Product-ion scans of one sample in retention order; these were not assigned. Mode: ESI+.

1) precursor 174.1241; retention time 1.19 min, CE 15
-----
  102.990: 20
  104.073: 11
  107.061: 16
  108.047: 19
  110.004: 28
  112.078: 16
  117.907: 14
  126.150: 14
  128.050: 19
  130.063: 30
  131.060: 14
  132.050: 17
  132.827: 22
  136.933: 31
  137.146: 30
  143.074: 30
  146.032: 28
  146.059: 18
  146.074: 21
  146.885: 14
  151.821: 18
  151.836: 20
  152.015: 22
  158.084: 15
  160.086: 12
  169.154: 16
  169.975: 22
  174.124: 100
-----

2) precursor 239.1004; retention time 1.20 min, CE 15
-----
  122.038: 13
  124.053: 11
  128.107: 29
  128.874: 13
  131.951: 12
  133.074: 14
  135.053: 11
  135.090: 13
  136.931: 17
  136.988: 12
  139.927: 14
  144.102: 31
  151.062: 11
  153.913: 21
  154.127: 12
  156.900: 12
  167.070: 12
  168.101: 15
  180.959: 15
  180.983: 20
  193.133: 12
  194.070: 14
  194.079: 19
  196.097: 100
  196.112: 37
  197.100: 25
  214.070: 14
  223.013: 11
-----

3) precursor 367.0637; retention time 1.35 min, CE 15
-----
  110.974: 41
  114.046: 38
  126.970: 64
  133.912: 41
  135.024: 100
  145.064: 44
  149.985: 40
  149.996: 65
  156.083: 53
  157.077: 41
  160.038: 45
  160.080: 39
  161.045: 36
  164.933: 36
  168.082: 53
  178.050: 46
  178.085: 36
  182.059: 35
  184.047: 56
  187.030: 91
  191.088: 36
  191.976: 47
  203.995: 58
  208.002: 68
  233.067: 41
  238.084: 35
  239.140: 53
  251.045: 38
-----

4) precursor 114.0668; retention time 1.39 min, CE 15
-----
  107.543: 14
  114.067: 100
-----

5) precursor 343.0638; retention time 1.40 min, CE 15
-----
  110.022: 25
  112.041: 46
  128.952: 24
  130.977: 24
  134.048: 36
  135.033: 28
  150.095: 29
  150.968: 26
  152.055: 100
  154.021: 45
  165.011: 22
  168.048: 27
  168.100: 45
  168.106: 27
  171.972: 27
  178.965: 27
  190.850: 22
  199.824: 34
  206.943: 24
  208.028: 37
  214.967: 30
  220.978: 30
  261.007: 22
  271.137: 28
  271.803: 25
  279.970: 34
  281.952: 45
  292.869: 36
-----

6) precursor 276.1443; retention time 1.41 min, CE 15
-----
  106.958: 24
  111.972: 18
  118.084: 16
  118.921: 81
  119.022: 18
  119.966: 15
  121.029: 20
  124.039: 34
  124.968: 14
  128.064: 14
  132.963: 13
  133.021: 13
  136.934: 62
  144.975: 15
  146.072: 27
  148.008: 21
  152.967: 19
  159.925: 14
  164.059: 15
  165.973: 17
  201.049: 100
  205.074: 19
  206.917: 14
  209.023: 17
  211.811: 25
  226.880: 23
  235.075: 16
  260.131: 18
-----

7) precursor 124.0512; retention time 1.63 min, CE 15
-----
  124.075: 100
-----

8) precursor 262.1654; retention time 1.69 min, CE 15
-----
  105.070: 38
  107.050: 53
  108.958: 45
  120.083: 39
  124.113: 60
  130.981: 41
  134.004: 71
  134.062: 100
  136.063: 48
  139.992: 43
  142.066: 38
  144.079: 44
  159.056: 41
  162.999: 44
  166.075: 44
  170.057: 41
  172.072: 64
  175.985: 45
  176.125: 77
  179.952: 41
  188.092: 45
  190.073: 64
  203.006: 43
  205.008: 49
  214.086: 48
  232.096: 40
  245.107: 41
  248.094: 48
-----

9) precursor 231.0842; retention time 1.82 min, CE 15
-----
  103.052: 22
  105.058: 25
  107.049: 85
  111.009: 17
  112.020: 21
  115.054: 37
  118.066: 19
  130.063: 19
  131.050: 58
  131.062: 26
  133.054: 20
  133.907: 17
  136.991: 17
  137.028: 21
  138.036: 18
  146.060: 18
  160.078: 100
  161.069: 17
  166.078: 28
  174.043: 18
  174.100: 17
  176.050: 24
  184.046: 26
  200.074: 19
  205.093: 19
  214.047: 28
  215.083: 17
  231.082: 96
-----

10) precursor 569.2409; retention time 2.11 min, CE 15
-----
  171.030: 43
  177.051: 53
  191.087: 46
  202.089: 54
  222.081: 53
  223.064: 76
  228.072: 42
  257.066: 67
  260.105: 55
  276.010: 63
  282.107: 45
  286.038: 64
  299.064: 46
  302.011: 48
  306.017: 77
  306.035: 57
  323.040: 94
  360.053: 47
  377.097: 71
  379.124: 80
  392.099: 89
  413.429: 48
  435.224: 46
  446.100: 54
  451.010: 45
  499.739: 100
  548.184: 49
  550.202: 44
-----

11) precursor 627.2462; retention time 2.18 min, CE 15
-----
  393.210: 21
  451.215: 100
  452.216: 20
  627.247: 31
-----

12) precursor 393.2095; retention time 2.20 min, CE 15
-----
  393.209: 100
  393.292: 1
-----

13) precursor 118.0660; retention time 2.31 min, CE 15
-----
  118.066: 100
-----

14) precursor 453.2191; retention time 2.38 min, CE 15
-----
  146.095: 25
  149.021: 32
  153.021: 38
  160.993: 45
  161.133: 29
  174.025: 36
  191.002: 44
  197.056: 26
  217.029: 28
  218.012: 42
  233.992: 30
  241.076: 27
  245.084: 29
  260.086: 29
  262.000: 30
  274.045: 30
  277.093: 27
  277.140: 33
  277.174: 71
  277.180: 77
  279.119: 39
  279.156: 43
  279.199: 25
  281.129: 28
  368.123: 28
  394.211: 82
  410.835: 43
  453.219: 100
-----

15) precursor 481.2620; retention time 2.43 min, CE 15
-----
  481.262: 100
  481.353: 2
-----

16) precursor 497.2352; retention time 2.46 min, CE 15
-----
  437.235: 13
  438.239: 100
  439.241: 37
  440.244: 4
-----

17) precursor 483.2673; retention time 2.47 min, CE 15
-----
  128.062: 5
  138.066: 4
  147.043: 6
  160.057: 4
  161.052: 4
  161.060: 6
  188.042: 5
  189.054: 5
  195.012: 4
  203.071: 21
  204.070: 8
  204.075: 12
  205.074: 6
  248.046: 6
  271.065: 5
  289.048: 6
  296.312: 4
  305.099: 4
  306.160: 4
  307.115: 4
  307.147: 4
  307.156: 9
  309.159: 7
  309.167: 14
  317.150: 4
  333.047: 4
  442.105: 7
  483.267: 100
-----

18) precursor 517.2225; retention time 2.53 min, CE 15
-----
  135.046: 10
  139.075: 7
  192.034: 5
  193.075: 7
  196.093: 8
  203.072: 7
  204.034: 11
  207.035: 6
  211.027: 7
  216.125: 6
  230.008: 7
  232.108: 5
  249.166: 7
  261.113: 9
  282.121: 7
  287.148: 8
  295.108: 6
  323.091: 7
  341.132: 6
  341.146: 7
  343.074: 5
  344.149: 14
  345.147: 33
  345.162: 6
  371.120: 7
  436.217: 6
  488.051: 8
  517.221: 100
-----

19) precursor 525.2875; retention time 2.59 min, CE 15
-----
  525.288: 100
-----

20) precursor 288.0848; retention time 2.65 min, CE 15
-----
  105.068: 47
  111.058: 67
  114.949: 47
  114.998: 67
  116.955: 55
  119.049: 57
  121.065: 49
  121.077: 59
  125.068: 53
  130.066: 100
  135.958: 75
  142.064: 57
  143.067: 45
  143.953: 88
  144.057: 45
  144.104: 71
  145.066: 49
  156.079: 75
  162.063: 47
  170.061: 65
  172.078: 94
  177.129: 75
  186.982: 69
  188.065: 67
  197.013: 47
  208.006: 82
  229.135: 90
  262.111: 63
-----

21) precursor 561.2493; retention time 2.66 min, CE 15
-----
  108.995: 16
  130.065: 30
  147.999: 21
  155.040: 28
  159.011: 18
  173.974: 17
  175.074: 19
  179.072: 16
  180.100: 22
  188.154: 16
  190.045: 18
  190.085: 22
  229.161: 18
  234.958: 18
  241.105: 16
  254.124: 32
  333.066: 31
  337.728: 19
  372.958: 17
  374.115: 27
  385.162: 19
  386.140: 23
  389.083: 20
  458.946: 40
  479.873: 16
  516.520: 38
  528.095: 24
  561.252: 100
-----

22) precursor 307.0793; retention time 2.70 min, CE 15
-----
  147.013: 33
  147.984: 100
  148.016: 4
  148.988: 11
  163.007: 83
  163.994: 4
  164.010: 6
  165.023: 5
  181.017: 5
  226.969: 11
  244.979: 4
-----

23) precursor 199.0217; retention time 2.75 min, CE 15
-----
  103.056: 37
  117.058: 37
  117.072: 28
  120.973: 41
  121.028: 43
  122.034: 70
  124.122: 28
  125.009: 33
  131.051: 35
  137.003: 29
  141.071: 69
  143.085: 37
  144.048: 30
  145.065: 100
  145.102: 85
  146.072: 52
  154.160: 48
  155.088: 35
  157.993: 100
  159.094: 30
  160.813: 48
  162.015: 37
  168.054: 46
  176.001: 37
  183.087: 61
  184.095: 39
  196.032: 39
-----

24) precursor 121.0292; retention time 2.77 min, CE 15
-----
  100.926: 1
  100.963: 2
  105.925: 1
  105.956: 1
  108.000: 1
  108.086: 1
  111.922: 1
  114.992: 1
  115.845: 1
  121.029: 100
-----

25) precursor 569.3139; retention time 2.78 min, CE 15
-----
  569.314: 100
-----

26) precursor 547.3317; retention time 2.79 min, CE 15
-----
  120.080: 12
  162.002: 15
  172.006: 16
  190.018: 13
  199.020: 20
  215.997: 14
  232.985: 28
  234.007: 36
  247.013: 12
  274.974: 21
  286.086: 13
  317.068: 15
  327.048: 18
  337.087: 16
  342.065: 13
  345.059: 35
  345.068: 25
  370.125: 19
  371.183: 21
  375.107: 100
  375.116: 21
  505.241: 19
  514.955: 21
  516.909: 67
  517.023: 67
  517.491: 60
  517.585: 12
  517.670: 15
-----

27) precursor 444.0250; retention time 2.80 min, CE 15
-----
  121.029: 10
  173.964: 8
  176.964: 37
  176.987: 8
  187.980: 11
  192.959: 17
  203.974: 84
  204.979: 11
  205.990: 12
  221.985: 11
  231.971: 14
  232.985: 13
  242.002: 11
  249.981: 16
  266.975: 9
  267.982: 18
  279.007: 13
  285.992: 11
  297.009: 14
  312.979: 38
  323.995: 100
  324.999: 15
  340.998: 39
  342.002: 11
  343.014: 10
  368.993: 16
  387.004: 22
  399.025: 12
-----

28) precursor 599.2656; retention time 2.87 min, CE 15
-----
  175.046: 4
  201.024: 4
  204.991: 4
  210.010: 3
  235.133: 6
  235.174: 4
  237.042: 4
  237.048: 9
  237.181: 5
  279.136: 5
  299.073: 4
  319.173: 5
  410.060: 5
  412.508: 5
  413.179: 5
  423.190: 6
  434.213: 4
  481.042: 4
  481.262: 19
  481.272: 5
  482.091: 4
  482.262: 58
  482.270: 21
  483.267: 23
  540.270: 100
  541.270: 36
  541.289: 5
  542.276: 19
-----

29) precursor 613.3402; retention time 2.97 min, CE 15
-----
  613.340: 100
-----

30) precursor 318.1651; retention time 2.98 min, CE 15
-----
  115.053: 100
  124.008: 61
  125.993: 42
  126.020: 41
  131.974: 42
  142.033: 48
  145.027: 59
  145.104: 41
  150.090: 39
  160.083: 59
  175.121: 46
  178.152: 42
  201.022: 55
  203.168: 61
  204.142: 45
  213.047: 59
  213.065: 61
  230.145: 56
  231.011: 56
  237.041: 41
  258.155: 85
  260.092: 54
  262.138: 49
  265.787: 63
  299.139: 44
  303.045: 51
  312.802: 58
  318.162: 44
-----

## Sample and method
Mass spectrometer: Waters SYNAPT G2-S
